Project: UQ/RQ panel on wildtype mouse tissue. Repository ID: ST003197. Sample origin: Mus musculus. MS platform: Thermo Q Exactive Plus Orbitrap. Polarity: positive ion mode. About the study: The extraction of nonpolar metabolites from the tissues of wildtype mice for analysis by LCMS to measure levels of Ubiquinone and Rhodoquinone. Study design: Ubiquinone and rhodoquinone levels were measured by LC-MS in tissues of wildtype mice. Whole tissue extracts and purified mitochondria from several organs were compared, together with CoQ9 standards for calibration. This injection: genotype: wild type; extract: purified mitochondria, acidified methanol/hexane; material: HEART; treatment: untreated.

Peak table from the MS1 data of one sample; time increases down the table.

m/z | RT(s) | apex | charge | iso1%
744.562 | 28 | 3.5e4 | 1 | 46
866.654 | 28 | 3.4e4 | - | -
912.769 | 28 | 3.2e4 | 1 | 53
702.527 | 28 | 2.9e4 | - | -
724.532 | 28 | 2.7e4 | - | -
708.491 | 28 | 2.7e4 | - | -
617.168 | 28 | 2.5e4 | - | -
852.651 | 28 | 2.2e4 | - | -
924.741 | 28 | 2.2e4 | - | -
862.628 | 28 | 2.2e4 | - | -
749.623 | 28 | 2.1e4 | - | -
725.523 | 28 | 2.1e4 | - | -
865.615 | 28 | 1.9e4 | - | -
600.477 | 28 | 1.9e4 | - | -
803.674 | 28 | 1.9e4 | - | -
798.597 | 28 | 1.6e4 | - | -
800.621 | 29 | 7.3e4 | - | -
801.689 | 29 | 7.3e4 | 1 | 73
978.784 | 29 | 4.2e4 | 1 | 58
898.733 | 29 | 4.0e4 | 1 | 52
819.580 | 29 | 3.8e4 | - | -
752.556 | 29 | 3.6e4 | - | -
764.511 | 29 | 3.5e4 | - | -
732.545 | 29 | 3.3e4 | - | -
778.543 | 29 | 3.3e4 | 1 | 51
718.305 | 29 | 3.1e4 | - | -
776.546 | 29 | 3.1e4 | - | -
804.552 | 29 | 3.0e4 | 1 | 54
786.901 | 29 | 2.9e4 | - | -
662.220 | 29 | 2.7e4 | - | -
751.547 | 29 | 2.6e4 | - | -
765.527 | 29 | 2.3e4 | - | -
976.774 | 29 | 2.2e4 | - | -
672.526 | 29 | 2.1e4 | 1 | 48
910.761 | 29 | 2.0e4 | - | -
950.758 | 29 | 2.0e4 | 1 | 62
761.883 | 29 | 1.7e4 | - | -
828.550 | 29 | 1.6e4 | - | -
827.287 | 29 | 4.4e4 | - | -
730.312 | 29 | 3.7e4 | - | -
912.780 | 29 | 3.3e4 | - | -
776.568 | 29 | 2.8e4 | - | -
648.184 | 29 | 2.7e4 | - | -
730.571 | 29 | 2.4e4 | - | -
731.600 | 29 | 2.3e4 | - | -
626.231 | 29 | 2.2e4 | - | -
614.485 | 29 | 1.9e4 | - | -
694.695 | 29 | 1.7e4 | - | -
705.194 | 29 | 7.1e4 | - | -
703.700 | 29 | 5.9e4 | - | -
711.714 | 29 | 5.1e4 | - | -
890.270 | 29 | 5.1e4 | - | -
784.226 | 29 | 3.0e4 | - | -
889.273 | 29 | 2.9e4 | - | -
608.387 | 29 | 2.9e4 | - | -
876.495 | 29 | 2.8e4 | - | -
922.722 | 29 | 2.8e4 | - | -
864.637 | 29 | 2.4e4 | - | -
718.554 | 29 | 2.4e4 | - | -
629.676 | 29 | 2.1e4 | - | -
777.561 | 29 | 1.8e4 | - | -
861.753 | 29 | 1.7e4 | - | -
631.178 | 29 | 3.4e4 | 1 | 36
608.220 | 29 | 2.1e4 | - | -
859.533 | 29 | 1.6e4 | - | -
814.536 | 29 | 4.5e4 | - | -
600.231 | 29 | 3.6e4 | 1 | 35
832.583 | 29 | 3.3e4 | 1 | 61
761.166 | 29 | 3.1e4 | - | -
724.209 | 29 | 3.1e4 | - | -
627.194 | 29 | 3.1e4 | 1 | 58
760.177 | 29 | 2.5e4 | - | -
757.871 | 29 | 1.8e4 | - | -
860.748 | 29 | 1.7e4 | - | -
777.129 | 29 | 2.6e4 | - | -
752.546 | 29 | 2.5e4 | - | -
638.180 | 29 | 2.3e4 | - | -
781.561 | 29 | 2.0e4 | - | -
669.160 | 29 | 1.7e4 | - | -
727.208 | 29 | 3.4e4 | - | -
692.521 | 29 | 2.4e4 | - | -
601.157 | 30 | 7.2e4 | 1 | 24
910.552 | 30 | 3.7e4 | - | -
756.556 | 30 | 3.1e4 | - | -
846.609 | 30 | 3.1e4 | - | -
837.185 | 30 | 1.8e4 | - | -
725.254 | 30 | 7.0e4 | - | -
838.553 | 30 | 4.0e4 | - | -
963.359 | 30 | 7.0e4 | - | -
699.167 | 30 | 5.8e4 | - | -
818.580 | 30 | 5.7e4 | - | -
633.188 | 30 | 5.1e4 | - | -
673.119 | 30 | 3.7e4 | - | -
655.143 | 30 | 3.4e4 | - | -
652.205 | 30 | 3.4e4 | - | -
985.353 | 30 | 3.0e4 | - | -
671.118 | 30 | 6.1e4 | - | -
777.784 | 30 | 5.6e4 | - | -
937.360 | 30 | 6.1e4 | - | -
940.368 | 30 | 6.0e4 | - | -
